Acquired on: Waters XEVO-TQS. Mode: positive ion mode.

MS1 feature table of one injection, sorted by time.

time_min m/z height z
2.76 207.762 7.7e6 -
2.76 208.392 6.8e6 -
2.76 138.676 6.1e6 -
2.76 169.942 5.8e6 -
2.76 138.802 5.8e6 -
2.76 139.181 5.6e6 -
2.76 170.320 5.3e6 -
2.79 200.702 4.7e7 -
2.79 201.395 4.6e7 2
2.79 200.639 4.2e7 -
2.79 200.576 3.3e7 -
2.79 201.458 2.9e7 2
2.79 319.009 1.7e7 2
2.79 319.135 1.6e7 -
2.79 217.910 1.3e7 -
2.79 318.694 1.2e7 -
2.79 318.631 1.1e7 -
2.79 259.258 1.1e7 -
2.79 318.568 1.0e7 -
2.79 217.658 9.9e6 -
2.79 208.203 9.8e6 -
2.79 202.341 8.5e6 -
2.79 186.204 8.5e6 -
2.79 186.141 8.5e6 -
2.79 185.574 7.6e6 -
2.79 185.952 7.5e6 -
2.79 185.889 7.4e6 -
2.79 185.763 6.8e6 -
2.79 185.700 6.4e6 -
2.79 186.393 6.0e6 -
2.79 202.404 5.6e6 -
2.82 318.883 1.7e7 -
2.82 318.946 1.7e7 2
2.82 319.072 1.6e7 -
2.82 319.261 1.5e7 -
2.82 319.198 1.5e7 -
2.82 200.513 1.5e7 -
2.82 318.757 1.5e7 -
2.82 318.820 1.5e7 -
2.82 319.324 1.5e7 -
2.82 218.288 1.4e7 -
2.82 319.387 1.3e7 -
2.82 218.162 1.3e7 -
2.82 217.784 1.2e7 -
2.82 208.077 1.1e7 -
2.82 208.140 1.0e7 -
2.82 202.152 9.4e6 -
2.82 208.014 9.4e6 -
2.82 202.215 9.2e6 -
2.82 207.699 8.6e6 -
2.82 186.330 8.2e6 -
2.82 186.015 6.8e6 -
2.82 186.267 6.8e6 -
2.82 185.826 6.7e6 -
2.82 207.636 6.1e6 -
2.86 218.036 1.4e7 -
2.86 217.847 1.3e7 -
2.86 218.351 1.2e7 -
2.86 207.951 1.1e7 -
2.86 208.329 8.5e6 -
2.86 207.888 8.5e6 -
2.86 174.480 5.8e6 -
2.89 217.595 8.2e6 -
2.92 217.973 1.4e7 -
2.92 169.879 5.5e6 -
2.92 177.758 4.9e6 -
2.96 192.382 2.8e7 -
2.96 191.625 2.5e7 -
2.96 191.562 1.9e7 -
2.96 218.099 1.4e7 -
2.96 218.225 1.3e7 -
2.96 217.721 1.1e7 -
2.96 218.414 1.0e7 -
2.99 192.003 3.9e7 2
2.99 192.130 3.8e7 -
2.99 192.066 3.8e7 2
2.99 192.193 3.7e7 -
2.99 191.940 3.7e7 -
2.99 192.256 3.6e7 -
2.99 191.814 3.4e7 -
2.99 192.319 3.4e7 -
2.99 191.751 3.2e7 -
2.99 191.688 2.9e7 -
2.99 192.445 2.0e7 -
2.99 307.979 6.5e6 -
2.99 308.042 6.4e6 -
2.99 308.105 6.3e6 -
2.99 318.190 5.3e6 -
2.99 169.753 5.0e6 -
3.03 191.877 3.5e7 -
3.03 308.231 5.9e6 -
3.06 153.048 1.1e7 -
3.06 152.985 1.0e7 -
3.06 152.922 9.5e6 -
3.09 153.174 1.0e7 -
3.09 152.796 8.9e6 -
3.09 152.544 6.6e6 -
3.09 153.427 6.4e6 -
3.13 152.733 9.9e6 -
3.13 170.068 5.9e6 -
